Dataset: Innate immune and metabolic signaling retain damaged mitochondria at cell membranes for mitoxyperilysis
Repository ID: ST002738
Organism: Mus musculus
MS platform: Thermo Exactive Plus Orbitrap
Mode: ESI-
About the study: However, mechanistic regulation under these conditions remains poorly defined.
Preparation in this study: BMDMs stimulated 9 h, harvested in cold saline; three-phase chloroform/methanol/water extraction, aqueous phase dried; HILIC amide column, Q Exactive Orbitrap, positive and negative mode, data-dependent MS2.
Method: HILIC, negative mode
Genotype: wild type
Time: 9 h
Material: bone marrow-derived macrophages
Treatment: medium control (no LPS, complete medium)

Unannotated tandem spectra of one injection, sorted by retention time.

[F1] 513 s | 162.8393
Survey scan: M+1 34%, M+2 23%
质荷比,相对强度 (%)
91.055,1
119.050,3
125.900,2
127.897,2
162.839,100

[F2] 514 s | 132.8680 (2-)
质荷比,相对强度 (%)
132.868,100

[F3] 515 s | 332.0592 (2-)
质荷比,相对强度 (%)
56.261,18
58.686,16
67.529,18
69.583,18
76.008,19
79.370,19
86.227,20
91.632,21
133.403,20
134.047,100
137.654,20
137.691,20
147.789,21
169.536,19
211.745,24
252.871,24
302.727,24
320.479,29
339.065,25

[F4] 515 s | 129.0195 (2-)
质荷比,相对强度 (%)
85.029,100
85.066,1
129.020,11

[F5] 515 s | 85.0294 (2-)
质荷比,相对强度 (%)
56.094,1
61.795,1
65.830,1
67.185,1
73.261,1
75.375,1
76.177,1
78.051,1
81.551,1
82.036,1
85.029,100
94.814,1
96.035,1
97.989,1

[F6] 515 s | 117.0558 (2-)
质荷比,相对强度 (%)
59.013,100
71.050,7
73.029,31
87.045,13
99.926,68
117.056,53

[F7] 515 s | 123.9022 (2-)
质荷比,相对强度 (%)
74.105,1
79.957,1
123.902,100

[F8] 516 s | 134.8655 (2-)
质荷比,相对强度 (%)
134.865,100
134.895,10

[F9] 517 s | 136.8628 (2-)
质荷比,相对强度 (%)
93.035,3
93.046,1
136.863,100

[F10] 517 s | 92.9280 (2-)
质荷比,相对强度 (%)
92.928,100
93.035,4

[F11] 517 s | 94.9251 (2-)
质荷比,相对强度 (%)
79.957,5
91.631,1
91.634,1
94.925,100

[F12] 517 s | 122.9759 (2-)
质荷比,相对强度 (%)
59.013,1
64.970,2
79.957,61
94.981,52
122.976,100

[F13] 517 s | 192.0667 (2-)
质荷比,相对强度 (%)
71.991,4
74.007,100
74.024,68
117.035,2

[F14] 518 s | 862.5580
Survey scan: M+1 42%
质荷比,相对强度 (%)
78.959,21
96.970,7
152.996,25
153.999,2
223.002,11
224.005,2
241.012,47
242.015,9
255.233,2
259.022,5
279.233,6
280.236,4
281.249,100
282.252,66
283.265,5
284.268,3
297.038,5
315.049,3
417.242,3
418.245,2
580.298,3
862.560,2

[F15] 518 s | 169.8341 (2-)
质荷比,相对强度 (%)
126.092,1
132.868,35
134.866,100
169.834,29

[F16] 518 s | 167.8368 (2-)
质荷比,相对强度 (%)
132.868,100
167.837,21

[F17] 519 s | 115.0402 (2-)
质荷比,相对强度 (%)
69.034,17
71.013,18
71.050,35
97.029,2
97.931,1
113.025,4
115.040,100

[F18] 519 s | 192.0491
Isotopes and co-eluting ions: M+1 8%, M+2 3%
质荷比,相对强度 (%)
71.991,4
74.007,89
74.024,100
91.055,1
117.035,1
192.049,1

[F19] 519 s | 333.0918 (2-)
质荷比,相对强度 (%)
71.991,4
74.007,100
117.035,1
128.035,2
158.062,1
171.060,4
192.049,30
255.114,7

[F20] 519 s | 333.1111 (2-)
质荷比,相对强度 (%)
71.991,4
74.007,100
117.035,1
128.036,2
149.036,1
171.060,4
192.049,31
211.125,1
255.114,6

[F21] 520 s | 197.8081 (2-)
质荷比,相对强度 (%)
72.943,1
160.842,35
162.839,100
197.808,71

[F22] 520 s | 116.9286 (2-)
质荷比,相对强度 (%)
59.013,10
71.050,1
73.029,5
87.045,4
99.926,12
116.929,100

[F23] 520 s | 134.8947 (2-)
质荷比,相对强度 (%)
134.866,100
134.895,10

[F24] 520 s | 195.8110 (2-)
质荷比,相对强度 (%)
70.946,1
124.007,1
158.847,2
160.842,100
195.811,55

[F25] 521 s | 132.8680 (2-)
质荷比,相对强度 (%)
132.868,100

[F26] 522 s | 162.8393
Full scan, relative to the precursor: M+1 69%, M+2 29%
质荷比,相对强度 (%)
119.050,2
125.900,2
127.897,1
162.839,100

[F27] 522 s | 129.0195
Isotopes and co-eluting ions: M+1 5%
质荷比,相对强度 (%)
85.029,100
129.019,10

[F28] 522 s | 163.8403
质荷比,相对强度 (%)
61.077,1
85.017,1
119.928,1
153.034,1
161.916,1
163.840,100

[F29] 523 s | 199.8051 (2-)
质荷比,相对强度 (%)
97.041,4
139.873,2
162.839,98
164.836,83
192.487,1
199.805,100

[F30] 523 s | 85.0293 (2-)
质荷比,相对强度 (%)
51.791,1
52.978,1
55.018,1
59.118,1
65.669,1
67.907,1
69.034,1
79.191,1
85.029,100
97.905,1

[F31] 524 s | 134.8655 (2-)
质荷比,相对强度 (%)
134.866,100
134.895,11

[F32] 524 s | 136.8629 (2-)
质荷比,相对强度 (%)
93.035,2
93.046,1
136.863,100

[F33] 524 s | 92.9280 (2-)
质荷比,相对强度 (%)
91.633,1
92.928,100
93.035,4
93.046,2

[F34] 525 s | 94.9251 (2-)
质荷比,相对强度 (%)
78.274,1
79.957,20
83.243,1
94.925,100
96.802,1
109.134,1
109.623,1
111.714,1

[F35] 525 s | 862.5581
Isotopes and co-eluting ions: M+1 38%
质荷比,相对强度 (%)
78.959,21
96.970,7
152.996,25
153.999,2
223.002,12
241.012,48
242.016,7
259.022,5
279.233,5
280.236,3
281.249,100
282.252,64
283.265,4
284.268,2
297.038,5
298.042,1
315.049,2
417.241,3
418.245,3
579.295,2
580.298,3
862.558,2

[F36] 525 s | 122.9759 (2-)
质荷比,相对强度 (%)
59.013,1
64.970,2
79.957,62
94.981,52
122.976,100

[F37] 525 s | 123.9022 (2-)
质荷比,相对强度 (%)
79.957,1
123.902,100

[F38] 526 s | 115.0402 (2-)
质荷比,相对强度 (%)
69.034,16
71.014,13
71.050,70
85.029,1
97.030,11
97.931,2
113.025,3
115.040,100

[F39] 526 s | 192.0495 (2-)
质荷比,相对强度 (%)
74.007,15
74.024,100
91.055,1

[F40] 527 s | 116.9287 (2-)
质荷比,相对强度 (%)
59.013,10
71.050,1
73.029,4
87.045,3
99.926,12
116.929,100

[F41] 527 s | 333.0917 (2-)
质荷比,相对强度 (%)
71.991,3
74.007,100
117.035,1
149.036,1
152.996,3
171.060,3
192.049,30
211.125,1
241.012,1
255.114,8

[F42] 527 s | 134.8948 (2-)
质荷比,相对强度 (%)
134.866,100
134.895,33
135.045,1
135.051,1

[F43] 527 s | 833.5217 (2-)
质荷比,相对强度 (%)
66.671,1
78.959,28
91.633,2
96.970,9
134.986,2
152.996,36
223.002,18
241.012,72
253.217,98
255.233,20
259.022,7
279.233,22
281.249,100
297.038,7
315.049,4
389.211,1
391.226,1
417.242,5
551.262,1
553.280,1
579.295,3
833.523,2

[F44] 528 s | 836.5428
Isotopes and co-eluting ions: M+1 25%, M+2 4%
质荷比,相对强度 (%)
78.959,41
96.970,12
152.996,51
153.999,4
223.002,22
241.012,90
242.015,15
253.218,8
254.221,4
255.233,95
256.237,55
259.022,10
281.249,100
282.252,71
283.265,15
284.268,4
297.038,8
315.049,6
391.226,6
392.229,5
554.284,4
836.541,4

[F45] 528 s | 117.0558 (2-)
质荷比,相对强度 (%)
59.013,62
71.050,12
73.029,35
87.045,25
99.926,100
117.056,42

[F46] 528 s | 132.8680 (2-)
质荷比,相对强度 (%)
75.008,2
132.868,100

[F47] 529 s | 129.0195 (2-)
质荷比,相对强度 (%)
85.029,100
85.066,1
111.045,1
129.020,10

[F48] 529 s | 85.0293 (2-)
质荷比,相对强度 (%)
73.300,1
85.029,100

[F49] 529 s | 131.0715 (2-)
质荷比,相对强度 (%)
59.013,22
68.998,1
69.034,2
71.050,6
73.029,11
75.008,1
85.029,2
85.066,60
87.045,65
87.081,2
95.050,2
113.025,5
113.061,14
129.056,4
131.072,100

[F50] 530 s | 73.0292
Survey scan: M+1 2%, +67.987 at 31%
质荷比,相对强度 (%)
55.018,5
73.029,100

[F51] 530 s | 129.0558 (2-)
质荷比,相对强度 (%)
57.034,1
85.029,100
85.066,1
129.056,6

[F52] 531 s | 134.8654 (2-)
质荷比,相对强度 (%)
134.866,100
134.895,15
135.045,2
135.051,1

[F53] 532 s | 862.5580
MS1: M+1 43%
质荷比,相对强度 (%)
78.959,21
96.970,7
152.996,24
153.999,2
223.001,12
224.005,2
241.012,48
242.015,8
259.022,5
279.233,4
280.236,3
281.249,100
282.252,63
283.265,5
284.268,2
297.038,4
315.049,2
417.242,3
418.245,3
579.295,2
580.298,2
862.557,2

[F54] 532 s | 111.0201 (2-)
质荷比,相对强度 (%)
67.019,2
79.957,3
83.050,1
95.952,1
111.020,100

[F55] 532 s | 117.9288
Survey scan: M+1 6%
质荷比,相对强度 (%)
59.013,1
88.048,1
100.926,10
117.929,100

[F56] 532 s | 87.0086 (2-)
质荷比,相对强度 (%)
57.868,3
58.996,4
59.151,3
60.719,3
68.869,3
69.032,3
69.034,4
72.597,3
78.418,3
82.808,3
84.156,3
87.009,100
102.447,3

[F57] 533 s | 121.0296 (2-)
质荷比,相对强度 (%)
91.632,1
93.035,2
121.030,100

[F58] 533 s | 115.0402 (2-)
质荷比,相对强度 (%)
69.034,11
71.013,10
71.050,71
85.029,1
97.030,16
97.931,3
113.025,3
115.040,100

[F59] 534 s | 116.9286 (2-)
质荷比,相对强度 (%)
59.013,3
71.050,1
73.029,3
87.045,3
99.926,12
116.929,100

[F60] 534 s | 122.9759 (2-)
质荷比,相对强度 (%)
59.013,2
64.970,2
78.986,1
79.957,65
94.981,57
95.014,1
122.976,100

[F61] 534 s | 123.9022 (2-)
质荷比,相对强度 (%)
79.957,1
91.632,1
91.635,1
94.981,1
95.984,1
123.902,100

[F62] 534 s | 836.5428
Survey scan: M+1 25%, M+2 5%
质荷比,相对强度 (%)
78.959,44
96.970,13
152.996,57
153.999,4
223.002,22
224.005,5
241.012,91
242.016,14
253.218,9
254.221,5
255.233,100
256.237,58
259.023,9
281.249,100
282.252,65
283.265,23
284.268,7
297.038,8
315.049,4
391.226,5
392.229,4
554.283,5

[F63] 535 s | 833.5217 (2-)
质荷比,相对强度 (%)
66.671,2
78.959,29
96.970,9
134.985,1
152.996,35
223.002,17
241.012,70
253.217,99
255.233,21
259.022,8
279.233,24
281.249,100
297.038,8
315.049,4
389.211,1
391.226,2
417.242,5
551.263,2
553.278,1
579.296,4
597.305,2
833.521,2
